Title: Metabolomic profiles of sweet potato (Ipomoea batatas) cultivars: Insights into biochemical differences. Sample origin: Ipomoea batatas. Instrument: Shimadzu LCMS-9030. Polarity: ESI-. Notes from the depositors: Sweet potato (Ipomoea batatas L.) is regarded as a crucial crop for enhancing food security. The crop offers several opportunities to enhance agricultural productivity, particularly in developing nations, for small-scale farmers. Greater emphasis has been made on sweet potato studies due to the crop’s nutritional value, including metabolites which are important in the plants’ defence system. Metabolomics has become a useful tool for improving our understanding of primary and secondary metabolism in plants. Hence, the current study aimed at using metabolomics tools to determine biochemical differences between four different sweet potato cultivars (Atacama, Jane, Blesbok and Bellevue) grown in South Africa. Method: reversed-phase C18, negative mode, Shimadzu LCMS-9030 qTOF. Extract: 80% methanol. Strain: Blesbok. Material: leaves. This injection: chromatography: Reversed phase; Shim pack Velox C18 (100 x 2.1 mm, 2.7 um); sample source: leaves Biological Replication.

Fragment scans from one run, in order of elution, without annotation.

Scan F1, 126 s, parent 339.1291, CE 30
177.0190;1000
133.0294;208
105.0351;61

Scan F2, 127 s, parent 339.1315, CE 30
177.0194;1000
133.0285;110
105.0333;35

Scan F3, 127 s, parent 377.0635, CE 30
135.0443;1000
179.0341;897
177.0195;604

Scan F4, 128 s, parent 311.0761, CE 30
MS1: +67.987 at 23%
164.3304;1000

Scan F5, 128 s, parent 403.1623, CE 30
354.7470;1000

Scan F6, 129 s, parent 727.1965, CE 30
175.0249;1000
387.0963;597
199.0247;535

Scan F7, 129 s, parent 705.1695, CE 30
513.1064;1000

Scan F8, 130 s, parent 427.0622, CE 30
135.0452;1000
179.0357;879
391.0608;854

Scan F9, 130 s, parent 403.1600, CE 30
149.4013;1000

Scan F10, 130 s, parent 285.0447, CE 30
119.0491;1000

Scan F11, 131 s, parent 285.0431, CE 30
119.0490;1000
120.9954;271

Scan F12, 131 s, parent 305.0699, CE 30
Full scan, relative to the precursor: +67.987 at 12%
140.0465;1000
163.1144;731
225.1145;469

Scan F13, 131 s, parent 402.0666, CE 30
177.0177;1000
204.7426;284

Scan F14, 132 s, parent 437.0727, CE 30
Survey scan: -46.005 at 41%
391.0642;1000
179.0333;259
161.0221;153
201.0173;140

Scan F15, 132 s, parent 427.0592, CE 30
179.0356;1000
135.0453;705

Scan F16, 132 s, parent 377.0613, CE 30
177.0189;1000
179.0344;669
135.0461;433

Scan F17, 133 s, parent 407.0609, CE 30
177.0203;1000

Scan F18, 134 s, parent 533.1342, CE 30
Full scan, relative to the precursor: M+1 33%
191.0557;1000

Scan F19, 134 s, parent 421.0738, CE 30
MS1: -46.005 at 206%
201.0169;1000
179.0336;510
173.0452;373
375.0733;333

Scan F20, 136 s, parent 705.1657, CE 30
513.1074;1000

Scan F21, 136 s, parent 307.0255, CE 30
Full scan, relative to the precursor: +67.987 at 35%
142.9782;1000

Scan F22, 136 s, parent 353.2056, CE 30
135.0444;1000
173.0451;566
191.0562;548
179.0349;414
134.0367;96
135.1153;60
137.0243;56
127.0397;52
133.0259;47
161.0229;43
111.0436;35

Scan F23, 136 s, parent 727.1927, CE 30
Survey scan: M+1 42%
175.0257;1000
387.0957;758
303.5863;675

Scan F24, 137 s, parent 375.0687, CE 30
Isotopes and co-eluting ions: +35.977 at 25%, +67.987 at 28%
177.0179;1000

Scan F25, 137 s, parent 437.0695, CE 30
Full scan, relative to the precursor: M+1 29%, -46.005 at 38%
391.0626;1000
201.0175;630
179.0336;593
207.0499;411
161.0240;321

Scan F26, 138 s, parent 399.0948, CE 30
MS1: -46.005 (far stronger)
135.0434;1000

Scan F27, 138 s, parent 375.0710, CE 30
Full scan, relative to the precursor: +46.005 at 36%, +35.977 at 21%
177.0189;1000

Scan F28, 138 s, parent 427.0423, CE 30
391.0675;1000

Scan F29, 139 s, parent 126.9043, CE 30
126.9043;1000

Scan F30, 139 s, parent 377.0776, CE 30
135.0455;1000

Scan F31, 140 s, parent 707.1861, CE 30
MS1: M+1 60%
191.0557;1000
707.1880;736
533.1362;233
173.0442;202

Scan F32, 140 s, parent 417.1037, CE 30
152.0122;1000
417.1003;545

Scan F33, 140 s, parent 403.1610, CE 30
155.0697;1000

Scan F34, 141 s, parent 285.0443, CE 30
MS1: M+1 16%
119.0493;1000
120.9964;387
119.4017;160

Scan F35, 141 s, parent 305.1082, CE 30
163.1093;1000

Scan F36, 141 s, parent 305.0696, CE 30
225.1108;1000
263.1553;506

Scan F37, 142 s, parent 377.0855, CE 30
135.0450;1000

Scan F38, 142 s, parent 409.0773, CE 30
201.0158;1000
135.0445;705

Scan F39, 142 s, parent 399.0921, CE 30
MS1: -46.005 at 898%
135.0465;1000

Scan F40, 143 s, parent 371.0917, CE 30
209.0556;1000

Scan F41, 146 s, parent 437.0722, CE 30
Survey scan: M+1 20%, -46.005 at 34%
391.0625;1000
179.0341;487

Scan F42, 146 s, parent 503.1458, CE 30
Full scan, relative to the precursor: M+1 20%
179.0345;1000

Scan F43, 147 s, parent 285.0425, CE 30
119.0495;1000

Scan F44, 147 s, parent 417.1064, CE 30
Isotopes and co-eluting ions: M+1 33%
152.0099;1000

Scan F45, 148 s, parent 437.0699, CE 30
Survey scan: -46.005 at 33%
391.0655;1000
179.0325;482
201.0136;266
207.0519;175

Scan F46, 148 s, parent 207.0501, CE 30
109.0274;1000

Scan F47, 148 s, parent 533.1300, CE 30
191.0567;1000

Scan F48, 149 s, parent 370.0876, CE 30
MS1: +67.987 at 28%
207.0506;1000

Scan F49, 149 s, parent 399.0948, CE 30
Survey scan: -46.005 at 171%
135.0445;1000

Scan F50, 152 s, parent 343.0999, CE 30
154.1084;1000

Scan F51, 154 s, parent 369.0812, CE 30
207.0520;1000

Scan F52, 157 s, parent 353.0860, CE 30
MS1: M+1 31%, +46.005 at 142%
191.0557;1000
135.0441;862

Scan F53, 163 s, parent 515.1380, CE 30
323.0777;1000
191.0541;725

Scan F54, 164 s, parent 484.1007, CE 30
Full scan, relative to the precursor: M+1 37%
167.0170;1000
143.0457;314
128.0340;306

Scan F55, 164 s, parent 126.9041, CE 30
126.9051;1000

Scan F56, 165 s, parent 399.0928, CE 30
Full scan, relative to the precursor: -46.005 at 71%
135.0447;1000

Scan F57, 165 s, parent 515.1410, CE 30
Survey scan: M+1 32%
191.0564;1000

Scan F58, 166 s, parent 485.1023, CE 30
307.0425;1000
114.8658;796

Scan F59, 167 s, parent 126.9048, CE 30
126.9057;1000

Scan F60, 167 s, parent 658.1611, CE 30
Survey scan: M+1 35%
191.0557;1000
385.0609;589
192.9941;444

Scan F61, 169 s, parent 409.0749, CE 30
201.0150;1000

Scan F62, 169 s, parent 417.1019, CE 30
152.0105;1000

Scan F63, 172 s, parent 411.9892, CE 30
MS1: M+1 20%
323.0053;1000
